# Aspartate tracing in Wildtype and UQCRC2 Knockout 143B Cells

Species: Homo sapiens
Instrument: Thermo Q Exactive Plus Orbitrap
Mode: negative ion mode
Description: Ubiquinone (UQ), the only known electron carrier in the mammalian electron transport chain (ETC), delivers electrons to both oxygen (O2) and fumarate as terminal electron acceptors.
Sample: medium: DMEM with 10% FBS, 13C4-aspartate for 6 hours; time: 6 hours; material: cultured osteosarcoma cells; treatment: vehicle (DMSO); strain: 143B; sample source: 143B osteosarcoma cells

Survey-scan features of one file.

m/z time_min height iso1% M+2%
147.066 13.29 3.3e4 - -
154.069 13.29 3.3e4 - -
177.077 13.29 3.0e4 - -
173.046 13.29 3.0e4 - -
97.064 13.29 2.7e4 - -
384.192 13.29 2.6e4 13 -
174.107 13.31 6.1e4 - -
105.044 13.31 5.3e4 - -
178.059 13.31 5.2e4 - -
150.066 13.31 5.2e4 - -
186.077 13.31 3.8e4 - -
81.044 13.31 3.4e4 - -
135.055 13.31 3.2e4 - -
91.930 13.31 3.2e4 - -
187.107 13.31 2.9e4 - -
198.917 13.31 2.7e4 - -
108.020 13.34 3.8e4 - -
136.996 13.34 3.2e4 - -
119.024 13.34 3.0e4 - -
253.077 13.34 3.0e4 14 -
206.046 13.34 2.8e4 - -
150.055 13.34 2.7e4 - -
134.981 13.34 2.7e4 - -
177.902 13.34 2.5e4 - -
202.942 13.36 3.8e4 - -
88.003 13.36 3.5e4 - -
105.018 13.36 3.5e4 - -
214.926 13.36 3.0e4 - -
141.018 13.36 2.8e4 - -
133.984 13.36 2.5e4 - -
170.089 13.36 2.4e4 - -
152.034 13.36 2.3e4 - -
211.170 13.38 3.5e4 - -
164.115 13.38 2.9e4 - -
158.128 13.38 2.8e4 - -
158.892 13.38 2.8e4 - -
137.891 13.38 2.4e4 - -
82.040 13.41 5.9e4 - -
124.050 13.41 4.7e4 - -
177.091 13.41 2.9e4 - -
138.946 13.41 2.8e4 - -
229.144 13.41 2.5e4 - -
194.946 13.41 2.3e4 - -
149.008 13.43 2.7e4 - -
196.928 13.43 2.2e4 - -
108.020 13.46 3.8e4 - -
164.071 13.46 3.5e4 - -
90.922 13.48 3.7e4 - -
164.894 13.50 2.7e4 - -
195.032 13.50 2.7e4 - -
126.091 13.53 2.8e4 - -
187.107 13.53 2.3e4 - -
94.992 13.55 1.7e5 - -
83.024 13.55 1.3e5 - -
147.066 13.55 4.4e4 - -
108.020 13.55 3.5e4 - -
144.055 13.55 3.1e4 - -
163.075 13.55 2.5e4 - -
118.050 13.55 2.5e4 - -
119.034 13.55 2.4e4 - -
177.091 13.55 2.3e4 - -
208.097 13.55 2.3e4 - -
137.949 13.55 2.3e4 - -
114.055 13.58 4.2e4 - -
88.003 13.58 3.4e4 - -
125.899 13.58 2.5e4 - -
165.091 13.58 2.4e4 - -
100.003 13.58 2.4e4 - -
184.097 13.60 3.7e4 - -
217.853 13.60 3.2e4 - -
153.055 13.60 3.2e4 - -
99.080 13.60 2.3e4 - -
80.964 13.63 1.1e5 - -
157.116 13.63 7.1e4 - -
99.019 13.63 4.1e4 - -
237.134 13.63 2.5e4 - -
142.094 13.63 2.4e4 - -
186.084 13.63 2.2e4 - -
157.131 13.65 3.7e4 - -
122.043 13.67 2.3e4 - -
145.051 13.70 1.1e5 - -
92.024 13.70 6.7e4 - -
130.040 13.70 6.2e4 - -
124.050 13.70 4.9e4 - -
189.077 13.70 3.6e4 - -
125.034 13.70 3.2e4 - -
158.128 13.70 2.9e4 - -
151.050 13.70 2.9e4 - -
109.028 13.70 2.7e4 - -
125.899 13.70 2.7e4 - -
201.077 13.70 2.2e4 - -
122.035 13.72 1.0e5 - -
147.066 13.72 4.2e4 - -
108.019 13.72 3.6e4 - -
165.055 13.72 3.2e4 - -
132.899 13.72 3.1e4 - -
113.034 13.72 2.9e4 - -
108.020 13.75 3.4e4 - -
131.089 13.75 3.3e4 - -
107.933 13.75 2.7e4 - -
148.923 13.75 2.6e4 - -
130.058 13.75 2.5e4 - -
183.065 13.75 2.4e4 - -
157.116 13.77 8.2e4 - -
126.055 13.77 3.4e4 - -
116.923 13.77 3.4e4 - -
143.034 13.77 3.3e4 - -
120.044 13.77 3.2e4 - -
186.157 13.77 2.5e4 - -
159.893 13.80 3.3e4 - -
105.018 13.80 2.8e4 - -
142.094 13.80 2.8e4 - -
211.170 13.80 2.6e4 - -
196.975 13.80 2.5e4 - -
157.115 13.82 6.3e4 - -
144.065 13.82 2.8e4 - -
198.923 13.82 2.7e4 - -
120.971 13.84 3.3e4 - -
136.996 13.84 3.0e4 - -
138.946 13.87 2.7e4 - -
196.928 13.87 2.5e4 - -
177.091 13.87 2.4e4 - -
157.131 13.89 3.3e4 - -
133.984 13.89 2.9e4 - -
116.932 13.89 2.7e4 - -
152.071 13.92 2.8e4 - -
149.060 13.94 2.8e4 - -
177.902 13.94 2.6e4 - -
93.036 13.94 2.3e4 - -
120.044 13.94 2.3e4 - -
157.116 13.97 6.2e4 - -
198.113 13.97 2.6e4 - -
137.949 13.97 2.5e4 - -
122.035 13.99 8.8e4 - -
148.050 13.99 8.7e4 - -
134.035 13.99 8.0e4 - -
136.050 13.99 7.4e4 - -
145.050 13.99 6.9e4 - -
150.066 13.99 4.6e4 - -
175.061 13.99 4.3e4 - -
107.024 13.99 4.1e4 - -
162.066 13.99 3.7e4 - -
168.910 13.99 3.2e4 - -
214.189 13.99 2.8e4 - -
186.077 13.99 2.6e4 - -
84.008 14.01 2.7e4 - -
116.070 14.04 1.6e5 - -
108.020 14.04 2.6e4 - -
150.055 14.04 2.3e4 - -
163.075 14.06 3.2e4 - -
105.018 14.06 2.8e4 - -
152.071 14.06 2.7e4 - -
116.924 14.06 2.3e4 - -
97.064 14.06 2.3e4 - -
107.933 14.09 2.9e4 - -
161.893 14.09 2.4e4 - -
157.116 14.11 7.1e4 - -
164.115 14.11 3.2e4 - -
110.035 14.14 3.0e4 - -
158.943 14.14 2.8e4 - -
214.926 14.14 2.3e4 - -
125.034 14.16 3.7e4 - -
186.157 14.16 2.8e4 - -
143.034 14.16 2.8e4 - -
131.089 14.16 2.5e4 - -
138.909 14.16 2.4e4 - -
116.070 14.18 1.7e5 - -
147.066 14.18 4.4e4 - -
108.020 14.18 4.3e4 - -
107.024 14.18 4.3e4 - -
124.050 14.18 3.3e4 - -
113.034 14.18 3.0e4 - -
125.899 14.18 2.7e4 - -
153.055 14.18 2.5e4 - -
122.043 14.18 2.4e4 - -
169.133 14.18 2.3e4 - -
157.116 14.21 6.5e4 - -
116.933 14.21 2.8e4 - -
122.966 14.21 2.5e4 - -
112.936 14.23 1.3e5 - -
162.066 14.23 3.7e4 - -
157.131 14.23 3.3e4 - -
139.006 14.23 2.5e4 - -
130.040 14.26 7.4e4 - -
186.077 14.26 4.6e4 - -
146.071 14.26 3.0e4 - -
158.128 14.26 2.8e4 - -
105.018 14.26 2.4e4 - -
164.894 14.26 2.3e4 - -
126.091 14.26 2.2e4 - -
157.116 14.28 6.6e4 - -
91.930 14.28 3.3e4 - -
108.020 14.28 3.2e4 - -
120.044 14.28 2.7e4 - -
144.065 14.28 2.6e4 - -
139.112 14.28 2.4e4 - -
186.157 14.31 2.4e4 - -
116.923 14.33 3.5e4 - -
111.080 14.33 2.7e4 - -
181.122 14.33 2.2e4 - -
